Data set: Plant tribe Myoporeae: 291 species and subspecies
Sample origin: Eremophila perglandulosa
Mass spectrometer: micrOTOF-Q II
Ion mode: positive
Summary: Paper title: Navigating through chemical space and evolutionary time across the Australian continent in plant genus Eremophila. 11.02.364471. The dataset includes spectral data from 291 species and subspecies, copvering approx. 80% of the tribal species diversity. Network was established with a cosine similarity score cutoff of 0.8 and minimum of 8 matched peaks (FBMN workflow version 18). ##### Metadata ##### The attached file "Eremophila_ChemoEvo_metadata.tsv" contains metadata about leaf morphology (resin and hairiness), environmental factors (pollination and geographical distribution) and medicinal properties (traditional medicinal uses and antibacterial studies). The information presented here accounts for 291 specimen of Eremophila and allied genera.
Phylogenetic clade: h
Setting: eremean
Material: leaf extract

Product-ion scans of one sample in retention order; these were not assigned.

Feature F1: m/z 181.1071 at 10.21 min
strong (>30%): 107.0843 93.0705 121.0974 135.1165 79.0536 125.0612 105.0698
medium (5-30%): 91.0547 95.0843 145.0993

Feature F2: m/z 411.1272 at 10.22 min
strong (>30%): 336.1351 335.1284 379.1211 243.0643 380.1208 383.1480
medium (5-30%): 337.1326 321.1144 352.1386 367.1475

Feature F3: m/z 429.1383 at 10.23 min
strong (>30%): 219.1021 195.0648 181.0854 205.0855 165.0527 189.0906 359.1519 379.1165 177.0941 247.0979

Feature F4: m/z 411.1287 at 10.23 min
strong (>30%): 335.1283 336.1340 379.1182 243.0613 380.1277 321.1122 352.1308 383.1512
medium (5-30%): 337.1295 305.1147

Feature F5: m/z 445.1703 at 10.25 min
strong (>30%): 181.0852 209.0822
medium (5-30%): 219.0997 195.0651 182.0894 359.1469 205.0863 167.0698 427.1730 188.0798

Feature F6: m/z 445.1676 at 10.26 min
strong (>30%): 181.0850 209.0822
medium (5-30%): 195.0646 219.1024 205.0860 359.1465 210.0826 182.0916 427.1763 233.0809

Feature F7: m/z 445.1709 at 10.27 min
strong (>30%): 181.0856 209.0808
medium (5-30%): 195.0656 219.1005 182.0900 205.0851 427.1716 359.1486 328.1308 399.1789

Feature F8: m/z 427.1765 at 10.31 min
strong (>30%): 219.1007 359.1474 328.1284
medium (5-30%): 209.0820 165.0552 344.1263 204.0760 177.0896 205.0856 188.0855

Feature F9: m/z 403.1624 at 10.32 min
strong (>30%): 137.0605 204.0800 263.0874 219.1033
medium (5-30%): 181.0856 175.0769 231.1001 205.0830 264.1022 261.1073

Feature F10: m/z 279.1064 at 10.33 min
strong (>30%): 188.0826 219.1004 231.1022 204.0769 83.0481
medium (5-30%): 189.0868 145.0620 220.1100 205.0811 187.0727

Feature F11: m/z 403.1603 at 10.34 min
strong (>30%): 137.0598 219.1018 181.0860 175.0754 204.0789
medium (5-30%): 231.0972 314.1174 220.1046 187.0754 261.1133

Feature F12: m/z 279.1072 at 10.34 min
strong (>30%): 188.0836 231.1007 204.0778 219.1038
medium (5-30%): 83.0470 189.0891 145.0630 218.0917 159.0814 205.0795

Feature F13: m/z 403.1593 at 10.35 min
strong (>30%): 137.0593 219.1012 175.0737 181.0855 231.1008
medium (5-30%): 204.0797 314.1155 261.1096 187.0767 189.0880

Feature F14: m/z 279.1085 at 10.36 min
strong (>30%): 204.0777 188.0833 219.1025 231.1031
medium (5-30%): 189.0883 145.0644 189.0524 232.1031 83.0508 205.0816

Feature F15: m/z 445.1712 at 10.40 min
strong (>30%): 181.0859
medium (5-30%): 195.0652 219.1030 182.0874 247.0945 415.1758 188.0825 249.1134
weak (<5%): 416.1746 220.0975

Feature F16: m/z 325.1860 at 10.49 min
strong (>30%): 205.1208 289.1785 261.1834
medium (5-30%): 177.1265 163.0338 231.1533 243.1764 206.1211 271.1654 95.0879

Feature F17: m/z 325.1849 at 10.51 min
strong (>30%): 205.1227 261.1848
medium (5-30%): 177.1278 289.1820 231.1365 271.1714 206.1241 107.0904 163.0415 95.0868

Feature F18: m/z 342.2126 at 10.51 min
strong (>30%): 289.1810 205.1252 261.1854
medium (5-30%): 231.1349 307.1968 290.1886 271.1702 262.1873 291.1905 177.1288

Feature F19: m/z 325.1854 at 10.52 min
strong (>30%): 205.1220 261.1837 231.1354 177.1276 289.1790
medium (5-30%): 243.1646 119.0848 262.1851 271.1743 206.1238

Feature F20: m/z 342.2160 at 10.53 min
strong (>30%): 289.1792 261.1846 205.1244
medium (5-30%): 231.1418 290.1839 177.1260 271.1707 307.1960 206.1296 243.1787

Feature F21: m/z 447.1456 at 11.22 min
strong (>30%): 265.1053 234.0879
medium (5-30%): 266.1144 219.1007 235.0947 205.0889 189.0916 206.0962 95.0824 204.0935

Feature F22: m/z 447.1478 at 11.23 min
strong (>30%): 265.1083 234.0865
medium (5-30%): 205.0840 219.1044 266.1107 235.0902 189.0939 206.0845 165.0618 250.0816

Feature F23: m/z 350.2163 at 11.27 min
strong (>30%): 315.1948
medium (5-30%): 287.1990 333.2098 316.2004 297.1860 137.0965 259.2041 217.1597 239.1431 257.1553

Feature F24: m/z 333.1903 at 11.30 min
strong (>30%): 315.1943 297.1855 239.1415 137.0943 121.0994 257.1512 191.1415 161.1284 133.1021 119.0845

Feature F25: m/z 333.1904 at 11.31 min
strong (>30%): 315.1947 297.1869 137.0951 239.1432 133.1019 257.1546 147.1140 217.1594 185.1325 121.0997

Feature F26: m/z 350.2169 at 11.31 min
strong (>30%): 315.1953 297.1827
medium (5-30%): 316.1998 333.2063 137.0959 257.1514 147.1154 217.1592 239.1422 279.1708

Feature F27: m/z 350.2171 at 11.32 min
strong (>30%): 315.1944 297.1842
medium (5-30%): 333.2054 316.1980 137.0952 217.1579 257.1575 287.1990 279.1745 298.1888

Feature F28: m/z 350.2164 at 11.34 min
strong (>30%): 315.1950 297.1844
medium (5-30%): 316.1978 333.2086 257.1530 217.1577 279.1781 137.0959 287.1977 191.1413

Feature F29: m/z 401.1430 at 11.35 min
strong (>30%): 151.0749 189.0900 233.0819
medium (5-30%): 174.0658 201.0900 215.0706 165.0522 190.0945 152.0774 177.0894

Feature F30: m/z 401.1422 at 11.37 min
strong (>30%): 151.0750 189.0904
medium (5-30%): 233.0808 174.0681 201.0907 215.0699 165.0553 152.0786 299.1275 190.0951

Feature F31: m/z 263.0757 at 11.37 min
strong (>30%): 189.0919 174.0663 215.0708 158.0697
medium (5-30%): 190.0956 175.0706 151.0738 159.0762 129.0721 217.0859

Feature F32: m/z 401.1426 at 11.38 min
strong (>30%): 151.0750 189.0909
medium (5-30%): 233.0799 174.0666 201.0910 215.0699 165.0546 152.0784 245.0805 190.0945

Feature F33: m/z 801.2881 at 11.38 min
strong (>30%): 233.0803 263.0918 383.1472 299.1264
medium (5-30%): 151.0746 245.0803 401.1606 264.0942 234.0845 219.1015

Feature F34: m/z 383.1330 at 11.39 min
strong (>30%): 151.0748 245.0804 201.0889
medium (5-30%): 311.1292 324.1248 306.1282 202.1033 165.0517 158.0749 268.1080

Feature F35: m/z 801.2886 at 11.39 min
strong (>30%): 233.0809 263.0908 383.1490 299.1267 151.0750
medium (5-30%): 245.0810 401.1575 264.0933 234.0843 219.1009

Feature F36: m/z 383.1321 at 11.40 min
strong (>30%): 151.0758 201.0899 245.0784
medium (5-30%): 165.0540 307.1366 324.1305 337.1415 325.1395 136.0484 308.1325

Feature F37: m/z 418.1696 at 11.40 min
strong (>30%): 151.0742 189.0915 233.0794
medium (5-30%): 201.0889 152.0779 174.0686 215.0689 165.0528 177.0933 234.0799

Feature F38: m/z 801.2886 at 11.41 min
strong (>30%): 233.0805 263.0909 383.1490 299.1264 245.0800 151.0753
medium (5-30%): 401.1567 234.0848 264.0948 219.1000

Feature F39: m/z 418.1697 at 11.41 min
strong (>30%): 151.0747 233.0811 189.0914
medium (5-30%): 201.0893 174.0681 215.0708 234.0817 152.0799 165.0535 245.0851

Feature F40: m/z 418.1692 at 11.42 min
strong (>30%): 151.0753 233.0786 189.0902
medium (5-30%): 165.0519 201.0895 174.0682 215.0691 299.1283 245.0807 152.0787

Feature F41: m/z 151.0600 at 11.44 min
strong (>30%): 107.0475 106.0403
medium (5-30%): 79.0531 77.0376 90.0452 135.0428 108.0575 91.0540 105.0363 80.0628

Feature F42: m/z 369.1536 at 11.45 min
strong (>30%): 298.1161 151.0759 283.0944 189.0914 299.1221
medium (5-30%): 320.1400 201.0890 305.1132 311.1247 268.1107

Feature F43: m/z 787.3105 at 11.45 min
strong (>30%): 233.0819 249.1126 263.0951 369.1677 189.0883 299.1247 219.1003 383.1470
medium (5-30%): 151.0745 298.1175

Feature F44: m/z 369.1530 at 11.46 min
strong (>30%): 298.1191 151.0740
medium (5-30%): 283.0978 299.1226 320.1375 311.1274 268.1071 284.1006 189.0876 351.1607

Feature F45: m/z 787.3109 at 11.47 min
strong (>30%): 233.0818 263.0918 249.1097 369.1693 189.0904 219.1012 151.0753 383.1516
medium (5-30%): 370.1736 299.1297

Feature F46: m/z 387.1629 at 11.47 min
strong (>30%): 298.1182 151.0755 299.1268
medium (5-30%): 320.1418 283.0946 189.0869 351.1537 201.0891 311.1254 284.1007

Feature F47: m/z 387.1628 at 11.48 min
strong (>30%): 298.1194 151.0752 299.1223
medium (5-30%): 320.1394 311.1268 283.0938 201.0898 189.0888 351.1527 231.0984

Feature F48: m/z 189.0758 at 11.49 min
strong (>30%): 159.0431 174.0686 158.0722 131.0514
medium (5-30%): 115.0542 129.0640 143.0488 103.0520 145.0590 144.0590

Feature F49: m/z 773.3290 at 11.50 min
strong (>30%): 249.1147 369.1671 189.0890 219.1021 151.0733
medium (5-30%): 370.1697 298.1177 351.1579 250.1182 339.1611

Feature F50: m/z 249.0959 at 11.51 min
strong (>30%): 174.0666 189.0898 201.0903
medium (5-30%): 158.0727 175.0681 159.0436 190.0953 129.0654
weak (<5%): 130.0776 131.0500

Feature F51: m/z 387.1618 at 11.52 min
strong (>30%): 298.1195 151.0749 201.0905
medium (5-30%): 299.1236 320.1407 311.1298 283.0932 284.1018 189.0887 351.1589

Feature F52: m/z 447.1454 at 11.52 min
strong (>30%): 235.0963 189.0894 175.0739
medium (5-30%): 176.0810 236.0981 190.0911 204.0753 193.0860 191.1090
weak (<5%): 159.0489

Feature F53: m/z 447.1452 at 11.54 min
strong (>30%): 235.0956 189.0890 175.0713
medium (5-30%): 236.1011 204.0758 190.0920 176.0823 237.1102 191.1103 205.0855

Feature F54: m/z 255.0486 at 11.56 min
strong (>30%): 201.1626 119.0819 161.1303 145.0994 137.0954 105.0662 133.0997 151.1122 69.0691 159.1178

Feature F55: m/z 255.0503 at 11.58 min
strong (>30%): 161.1339 159.1154 105.0686 145.0975 93.0705 119.0835 121.0986 133.1023 69.0696 131.0835

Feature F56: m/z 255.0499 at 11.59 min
strong (>30%): 159.1184 145.1021 161.1326 133.1004 119.0835 201.1653 69.0685 93.0700 105.0672
medium (5-30%): 153.0113

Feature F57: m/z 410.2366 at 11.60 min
strong (>30%): 315.1928 297.1866
medium (5-30%): 287.2006 316.1996 333.2070 298.1891 137.0944 191.1402 269.1855 279.1737

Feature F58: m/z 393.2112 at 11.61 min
strong (>30%): 297.1825 315.1944 287.1997
medium (5-30%): 269.1889 298.1903 191.1423 149.0946 239.1393 137.0919 316.1970

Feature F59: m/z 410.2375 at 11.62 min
strong (>30%): 315.1948 297.1857
medium (5-30%): 316.1945 287.1976 298.1848 333.2046 255.1747 279.1770 191.1414 257.1512

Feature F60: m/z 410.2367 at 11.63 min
strong (>30%): 315.1931 297.1830
medium (5-30%): 316.1966 287.2013 298.1872 333.2034 279.1732 255.1739 257.1506 239.1434

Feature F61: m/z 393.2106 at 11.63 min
strong (>30%): 297.1836 315.1944
medium (5-30%): 287.1974 298.1873 239.1402 137.0941 191.1410 316.1993 279.1719 255.1712

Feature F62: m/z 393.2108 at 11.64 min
strong (>30%): 297.1840 315.1953
medium (5-30%): 287.2026 298.1880 316.1962 137.0951 191.1429 279.1734 239.1433 255.1761

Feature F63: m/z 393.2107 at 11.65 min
strong (>30%): 315.1941 297.1846 287.2006
medium (5-30%): 298.1862 255.1714 239.1445 137.0936 201.1271 316.1998 257.1508

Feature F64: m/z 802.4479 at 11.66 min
strong (>30%): 333.2041 393.2228 410.2501
medium (5-30%): 334.2095 394.2259 411.2579 315.1920
weak (<5%): 411.3253 316.2135 608.3308

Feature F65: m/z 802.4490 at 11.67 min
strong (>30%): 333.2059 393.2248 410.2529
medium (5-30%): 334.2094 411.2528 394.2312 315.1996
weak (<5%): 412.2595 335.2157 386.0380

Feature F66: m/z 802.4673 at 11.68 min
strong (>30%): 333.2054 393.2245 410.2560
medium (5-30%): 394.2328 334.2083 411.2529 315.1970
weak (<5%): 393.3879 335.2104 341.8364

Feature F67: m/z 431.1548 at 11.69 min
strong (>30%): 181.0851 81.0339 189.0898 204.0777
medium (5-30%): 219.0988 329.1351 233.0755 298.1234 201.0915 263.0977

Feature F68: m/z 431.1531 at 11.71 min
strong (>30%): 181.0850 204.0785 81.0335 263.0903 189.0901 233.0811 151.0735 219.1043
medium (5-30%): 329.1407 245.0820

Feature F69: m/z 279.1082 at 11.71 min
strong (>30%): 188.0822 204.0770 231.1029 219.1035 189.0864
medium (5-30%): 189.0539 205.0829 220.1087 145.0662 218.0957

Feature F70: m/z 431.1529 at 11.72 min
strong (>30%): 181.0851 204.0780 189.0900 81.0328 263.0905 151.0753 219.1012 233.0830
medium (5-30%): 329.1374 201.0916

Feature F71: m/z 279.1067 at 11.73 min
strong (>30%): 204.0774 188.0840 219.0998 231.1009
medium (5-30%): 189.0879 189.0554 145.0642 220.1031 205.0821 218.0959

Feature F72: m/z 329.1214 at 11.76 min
strong (>30%): 298.1215 283.0988 299.1111
medium (5-30%): 285.1096 313.1017 314.1119 255.1057 270.0840 207.1072 254.0903

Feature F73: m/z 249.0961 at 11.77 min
strong (>30%): 189.0914 174.0665 188.0824 201.0889
medium (5-30%): 204.0777 173.0581 175.0708 190.0933 158.0726 219.0969

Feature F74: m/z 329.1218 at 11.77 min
strong (>30%): 298.1186 283.0987 313.1041
medium (5-30%): 299.1211 285.1086 254.0903 314.1092 255.1043 284.0942 297.9457

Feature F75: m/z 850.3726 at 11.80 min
strong (>30%): 279.1207 249.1077 399.1846 417.1905
medium (5-30%): 219.1003 280.1283 400.1822 189.0938 418.1987 250.1122

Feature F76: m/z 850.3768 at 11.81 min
strong (>30%): 279.1223 399.1776 417.1879 249.1131
medium (5-30%): 280.1279 219.1014 400.1836 418.1919 189.0870 328.1260

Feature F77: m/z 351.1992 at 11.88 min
strong (>30%): 163.0748 135.0787
medium (5-30%): 317.2049 164.0768 287.1927 259.1914 233.1494 289.2162 191.1493 175.1806

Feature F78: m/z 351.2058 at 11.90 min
strong (>30%): 163.0743 135.0792
medium (5-30%): 164.0765 259.1992 109.1013 317.2206 93.0700 95.1014 227.1767 257.1527

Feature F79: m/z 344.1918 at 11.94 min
strong (>30%): 85.0646 149.0608
medium (5-30%): 121.0640 165.0904 249.1478 147.0831 231.1385 137.1324 183.1405 150.0617

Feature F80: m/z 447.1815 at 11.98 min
strong (>30%): 219.1013 181.0851 231.1018
medium (5-30%): 220.0989 358.1460 204.0768 205.0898 380.1543 233.0899 411.1815

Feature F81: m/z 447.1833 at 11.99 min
strong (>30%): 219.1003 181.0851
medium (5-30%): 231.1020 358.1400 204.0802 81.0326 249.1116 380.1591 233.1142 220.1059

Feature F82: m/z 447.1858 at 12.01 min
strong (>30%): 219.1009 181.0851 231.1013
medium (5-30%): 204.0773 358.1430 81.0327 249.1119 261.1097 220.1046 233.1189

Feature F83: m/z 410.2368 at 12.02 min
strong (>30%): 315.1952 297.1829
medium (5-30%): 316.1961 333.2090 298.1874 279.1730 287.2007 257.1524 201.1245 269.1829

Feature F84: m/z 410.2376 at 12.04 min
strong (>30%): 315.1943 297.1845
medium (5-30%): 333.2075 316.1950 298.1966 279.1827 287.2086 237.1693 137.0909 147.0767

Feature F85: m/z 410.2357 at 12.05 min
strong (>30%): 315.1951 297.1841
medium (5-30%): 298.1884 333.2047 316.1949 255.1734 287.1918 137.0988 201.1265 197.0984

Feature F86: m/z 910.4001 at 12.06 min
strong (>30%): 279.1234 447.2046 429.1891
medium (5-30%): 219.1033 280.1232 448.2021 249.1108 430.1916 181.0835
weak (<5%): 358.1402

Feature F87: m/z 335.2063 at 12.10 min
strong (>30%): 289.2161 161.1332 213.1606 271.2017 231.1790 137.0943
medium (5-30%): 121.1024 95.0831 290.2234 157.1013

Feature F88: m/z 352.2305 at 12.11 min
strong (>30%): 289.2144 271.2029
medium (5-30%): 290.2208 161.1307 317.2130 213.1684 299.1949 137.0951 261.2223 201.1661

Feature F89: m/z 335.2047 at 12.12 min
strong (>30%): 289.2174 161.1316 271.2027 95.0846 213.1627 290.2165
medium (5-30%): 119.0850 81.0699 149.0961 137.0960

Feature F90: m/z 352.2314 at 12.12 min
strong (>30%): 289.2154
medium (5-30%): 290.2173 271.2050 161.1318 213.1666 219.1688 95.0854 179.1395 231.1741 317.2147

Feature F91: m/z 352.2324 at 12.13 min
strong (>30%): 289.2168
medium (5-30%): 271.2030 290.2196 161.1340 317.2097 213.1623 231.1753 95.0864 299.1938 119.0851

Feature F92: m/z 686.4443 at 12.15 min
strong (>30%): 335.2198
medium (5-30%): 352.2485 336.2265 317.2069 353.2474 289.2166
weak (<5%): 337.2240

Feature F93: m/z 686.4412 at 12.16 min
strong (>30%): 335.2202
medium (5-30%): 352.2458 336.2231 317.2141 353.2506 289.2231
weak (<5%): 337.2218

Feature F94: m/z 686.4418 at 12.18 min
strong (>30%): 335.2197
medium (5-30%): 352.2461 336.2216 317.2117 353.2409 289.2098
weak (<5%): 353.2795 337.2298 335.3458 234.1261

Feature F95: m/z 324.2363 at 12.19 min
strong (>30%): 289.2173 271.2040
medium (5-30%): 213.1630 173.1300 231.1737 290.2244 131.0852 159.1178 229.1903 147.1155

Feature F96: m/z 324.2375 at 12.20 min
strong (>30%): 289.2154 271.2047
medium (5-30%): 231.1727 173.1350 213.1611 290.2224 85.0645 131.0831 171.1134 229.1555

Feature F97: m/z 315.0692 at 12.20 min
strong (>30%): 300.0649
medium (5-30%): 301.0632 272.0671 81.0744 199.1073 213.1288 171.1575 161.1348 243.1938 123.0435

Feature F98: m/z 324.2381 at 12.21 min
strong (>30%): 289.2161 271.2068 231.1734
medium (5-30%): 213.1639 173.1318 290.2195 161.1304 171.1157 131.0873 81.0693

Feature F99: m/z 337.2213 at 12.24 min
strong (>30%): 233.1900 215.1797 301.2155 173.1306 319.2253 161.1313 273.2214 159.1175 261.1852 291.2281

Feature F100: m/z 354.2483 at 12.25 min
strong (>30%): 319.2260 301.2152 291.2310 233.1903
medium (5-30%): 283.2103 320.2287 215.1773 302.2186 173.1301 273.2195

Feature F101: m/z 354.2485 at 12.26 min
strong (>30%): 319.2265 301.2161 233.1888 291.2321
medium (5-30%): 320.2311 215.1770 283.2039 179.1417 261.1856 302.2217

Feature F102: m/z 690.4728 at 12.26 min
strong (>30%): 337.2374
medium (5-30%): 338.2405 354.2631
weak (<5%): 319.2273 355.2670 339.2443

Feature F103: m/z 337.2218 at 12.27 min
strong (>30%): 233.1890 301.2163 215.1795 319.2269 291.2324 173.1318 261.1837
medium (5-30%): 121.1009 273.2202 159.1171

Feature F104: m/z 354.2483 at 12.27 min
strong (>30%): 319.2253 301.2157 233.1891 291.2289
medium (5-30%): 283.2052 320.2309 215.1791 179.1433 261.1853 302.2188

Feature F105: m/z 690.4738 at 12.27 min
strong (>30%): 337.2366
medium (5-30%): 338.2408 354.2639 319.2246
weak (<5%): 355.2668

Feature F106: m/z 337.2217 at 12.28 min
strong (>30%): 233.1890 301.2158 215.1788 319.2258 291.2305 173.1317 261.1849
medium (5-30%): 273.2205 121.1008 147.1159

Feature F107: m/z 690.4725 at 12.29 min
strong (>30%): 337.2369
medium (5-30%): 338.2407 354.2597 319.2247
weak (<5%): 355.2660 339.2428

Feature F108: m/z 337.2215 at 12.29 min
strong (>30%): 233.1890 301.2161 215.1788 319.2264 291.2317 173.1321 261.1842
medium (5-30%): 121.1006 283.2056 243.1737

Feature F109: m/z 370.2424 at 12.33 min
strong (>30%): 289.2149 307.2242
medium (5-30%): 271.2058 290.2217 308.2328 243.2077 261.2223 95.0852 179.1050 139.1107

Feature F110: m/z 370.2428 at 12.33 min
strong (>30%): 289.2142 307.2253
medium (5-30%): 290.2184 261.2196 179.1046 245.2246 243.2110 271.2049 335.2100 308.2334

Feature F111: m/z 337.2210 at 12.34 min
strong (>30%): 233.1898 301.2156 215.1795 319.2263 173.1326 291.2313 261.1841 159.1161
medium (5-30%): 273.2203 121.1006

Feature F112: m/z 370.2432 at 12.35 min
strong (>30%): 289.2128
medium (5-30%): 271.2054 307.2414 290.2293 308.2231 261.2162 317.1978 243.2099 193.1264 353.2147

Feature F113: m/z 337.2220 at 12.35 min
strong (>30%): 233.1889 301.2161 215.1785 319.2261 173.1319 291.2329 261.1837 159.1160 273.2211
medium (5-30%): 121.1004

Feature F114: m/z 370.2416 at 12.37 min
strong (>30%): 289.2147 307.2275
medium (5-30%): 290.2266 271.2049 261.2194 179.1074 245.2283 353.2366 81.0659 317.2105

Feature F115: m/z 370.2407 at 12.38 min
strong (>30%): 289.2168 290.2119
medium (5-30%): 271.2059 261.2195 307.2218 243.2141 221.1580 317.2111 308.2289 179.0998

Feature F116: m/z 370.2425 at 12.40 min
strong (>30%): 289.2160
medium (5-30%): 307.2243 290.2234 261.2224 271.2087 335.2241 243.2115 179.1138 221.1549 308.2254

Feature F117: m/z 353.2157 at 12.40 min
strong (>30%): 319.2281 289.2167 301.2146 291.2325 233.1883 215.1736
medium (5-30%): 283.2051 159.1106 271.2058 121.0994

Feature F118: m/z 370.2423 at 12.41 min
strong (>30%): 289.2150
medium (5-30%): 290.2158 307.2245 261.2214 335.2211 221.1494 243.2066 179.1069 308.2286 271.2058
